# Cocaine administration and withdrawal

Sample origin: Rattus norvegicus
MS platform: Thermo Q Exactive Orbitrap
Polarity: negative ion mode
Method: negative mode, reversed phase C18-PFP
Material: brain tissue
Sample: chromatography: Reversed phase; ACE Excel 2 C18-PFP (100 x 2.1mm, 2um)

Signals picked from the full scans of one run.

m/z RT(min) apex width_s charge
948.4 5.24 8.3e3 7 -
834.7 5.24 7.7e3 4 -
755.3 5.24 6.8e3 6 -
799.5 5.24 6.8e3 3 -
359.3 5.25 3.6e4 3 -
319.2 5.25 3.3e4 3 -
449.2 5.25 2.6e4 2 -
171.2 5.25 2.4e4 4 -
638.1 5.25 2.3e4 3 -
598.6 5.25 2.0e4 4 -
473.2 5.25 1.9e4 3 -
710.9 5.25 1.9e4 3 -
388.3 5.25 1.8e4 5 -
759.7 5.25 1.8e4 2 -
566.6 5.25 1.8e4 3 -
699.5 5.25 1.6e4 4 -
115.0 5.25 1.5e4 7 -
305.1 5.25 1.5e4 2 -
559.2 5.25 1.4e4 4 -
852.2 5.25 1.4e4 2 -
654.9 5.25 1.2e4 3 -
894.0 5.25 1.2e4 3 -
913.2 5.25 1.1e4 4 -
850.5 5.25 9.1e3 3 -
372.9 5.26 5.2e4 4 -
567.4 5.26 3.0e4 4 -
687.3 5.26 2.6e4 2 -
888.2 5.26 2.4e4 3 -
711.9 5.26 1.8e4 5 -
688.6 5.26 1.6e4 5 -
564.6 5.26 1.4e4 4 -
676.4 5.26 1.2e4 3 -
932.8 5.26 1.1e4 3 -
246.4 5.26 9.7e3 2 -
732.9 5.26 8.5e3 3 -
173.1 5.26 8.3e3 2 -
295.3 5.26 5.2e4 3 -
383.2 5.26 2.3e4 2 -
360.3 5.26 2.3e4 3 -
385.3 5.26 2.3e4 4 -
379.3 5.26 2.1e4 2 -
966.7 5.26 1.7e4 2 -
622.4 5.26 1.6e4 6 -
722.4 5.26 1.4e4 2 -
315.2 5.26 8.7e3 2 -
395.0 5.27 3.9e4 3 -
883.3 5.27 3.9e4 3 -
876.2 5.27 3.7e4 5 -
645.6 5.27 3.4e4 2 1
927.2 5.27 2.8e4 3 -
885.5 5.27 2.6e4 5 -
320.5 5.27 2.3e4 3 -
396.2 5.27 2.2e4 3 -
334.4 5.27 2.2e4 2 -
981.3 5.27 1.7e4 2 -
647.6 5.27 1.5e4 1 -
363.3 5.27 1.2e4 2 -
514.3 5.27 1.2e4 3 -
563.3 5.27 1.1e4 1 -
879.3 5.27 1.0e4 3 -
848.5 5.27 9.4e3 3 -
437.1 5.27 8.8e3 2 -
419.2 5.27 4.0e4 5 -
675.8 5.27 2.4e4 2 -
674.9 5.27 2.3e4 1 -
682.4 5.27 2.3e4 2 -
538.6 5.27 1.5e4 4 -
971.0 5.27 1.5e4 3 -
642.8 5.27 1.5e4 2 -
903.7 5.27 1.4e4 2 -
907.2 5.27 9.8e3 3 -
219.2 5.27 9.7e3 8 -
220.1 5.27 7.2e3 3 -
929.7 5.28 4.4e4 2 -
904.7 5.28 3.3e4 2 -
608.2 5.28 2.9e4 3 -
270.3 5.28 2.7e4 1 -
640.2 5.28 2.0e4 2 -
408.2 5.28 1.9e4 1 -
560.6 5.28 1.6e4 2 -
826.6 5.28 1.6e4 2 -
370.7 5.28 1.4e4 3 -
846.5 5.28 6.5e3 4 -
421.3 5.29 4.8e4 1 -
610.4 5.29 3.2e4 5 -
651.2 5.29 2.3e4 1 -
447.5 5.29 2.0e4 3 -
564.1 5.29 1.8e4 3 -
615.2 5.29 4.4e4 2 -
477.9 5.29 4.0e4 3 -
876.9 5.29 3.0e4 5 -
450.3 5.29 3.0e4 1 -
714.4 5.29 2.0e4 2 -
698.4 5.29 1.7e4 2 -
431.3 5.29 1.5e4 2 -
113.0 5.29 1.1e4 1 -
257.3 5.30 5.2e4 3 -
540.5 5.30 4.7e4 1 -
815.9 5.30 3.1e4 3 -
706.9 5.30 1.9e4 3 -
818.9 5.30 1.6e4 2 -
636.3 5.30 4.1e4 2 -
441.2 5.30 3.7e4 2 -
965.4 5.30 1.6e4 4 -
511.5 5.30 1.4e4 3 -
440.3 5.30 1.4e4 2 -
361.3 5.31 1.8e4 2 -
415.1 5.32 4.9e4 3 -
919.2 5.32 4.6e4 3 1
911.8 5.32 2.7e4 2 -
864.5 5.33 4.3e4 3 -
613.3 5.33 3.4e4 4 -
892.5 5.33 3.2e4 2 -
928.7 5.33 2.6e4 3 -
586.6 5.33 4.6e4 2 -
657.4 5.34 4.5e4 2 -
599.1 5.34 3.3e4 5 -
942.9 5.34 3.2e4 3 -
403.4 5.36 4.1e4 3 -
334.3 5.36 2.8e4 3 -
391.7 5.37 5.1e4 2 -
452.5 5.37 4.7e4 2 -
562.5 5.37 3.0e4 3 -
185.3 5.38 2.8e4 2 -
647.5 5.38 2.6e4 3 -
113.0 5.38 1.1e4 2 -
350.4 5.38 4.4e4 2 -
396.3 5.38 1.3e4 3 -
549.9 5.39 4.3e4 2 -
626.3 5.39 4.2e4 2 -
184.0 5.39 2.7e4 4 -
89.1 5.39 2.4e4 3 -
359.3 5.40 3.7e4 4 -
714.5 5.41 2.9e4 3 -
85.0 5.41 2.7e4 2 -
377.4 5.42 4.6e4 4 -
864.6 5.42 3.1e4 3 -
914.4 5.43 3.6e4 3 -
877.4 5.43 3.2e4 3 -
457.4 5.46 3.2e4 2 -
649.7 5.46 2.6e4 1 -
617.2 5.47 4.7e4 4 -
393.9 5.48 3.6e4 2 -
223.3 5.48 4.8e4 2 -
761.7 5.48 4.6e4 1 -
227.3 5.48 3.5e4 2 -
89.1 5.48 3.5e4 2 -
434.5 5.48 3.3e4 2 -
291.4 5.48 2.8e4 2 -
241.3 5.48 2.6e4 2 1
586.8 5.48 2.3e4 2 -
399.1 5.48 1.8e4 2 -
625.6 5.48 1.5e4 5 -
950.4 5.48 1.2e4 3 -
272.3 5.49 4.5e4 2 -
915.0 5.49 4.2e4 2 -
524.7 5.49 4.2e4 2 -
304.3 5.49 3.1e4 2 -
247.2 5.49 2.9e4 2 -
579.9 5.49 2.2e4 3 -
336.1 5.49 1.7e4 2 -
261.3 5.49 1.7e4 2 -
778.3 5.49 1.7e4 2 -
385.3 5.49 1.3e4 1 -
383.3 5.50 5.0e4 2 -
505.4 5.50 3.9e4 3 -
277.3 5.50 3.4e4 3 -
885.6 5.50 2.8e4 3 -
791.5 5.50 2.6e4 2 -
590.6 5.50 2.5e4 3 -
417.4 5.50 2.4e4 2 -
482.5 5.50 2.3e4 2 -
919.1 5.50 2.2e4 5 -
726.5 5.50 1.8e4 1 -
461.5 5.50 1.5e4 2 -
750.5 5.50 1.5e4 2 -
677.5 5.50 1.4e4 4 -
850.7 5.50 1.4e4 3 -
859.5 5.50 1.3e4 2 -
407.2 5.50 1.2e4 2 -
511.5 5.50 1.2e4 3 -
624.6 5.50 9.9e3 3 -
908.1 5.50 9.8e3 4 -
508.6 5.50 4.7e4 6 -
952.2 5.50 2.8e4 3 -
633.8 5.50 2.8e4 1 -
589.9 5.50 2.5e4 2 -
848.7 5.50 2.4e4 3 -
507.5 5.50 2.4e4 2 -
907.6 5.50 1.9e4 2 -
161.1 5.50 1.5e4 2 -
810.6 5.50 1.3e4 3 -
493.2 5.50 1.2e4 2 -
949.7 5.50 1.2e4 3 -
780.5 5.50 1.2e4 2 -
197.3 5.50 6.5e3 4 -
589.0 5.51 3.6e4 1 -
588.3 5.51 2.7e4 3 -
846.1 5.51 2.1e4 1 -
653.2 5.51 2.1e4 1 -
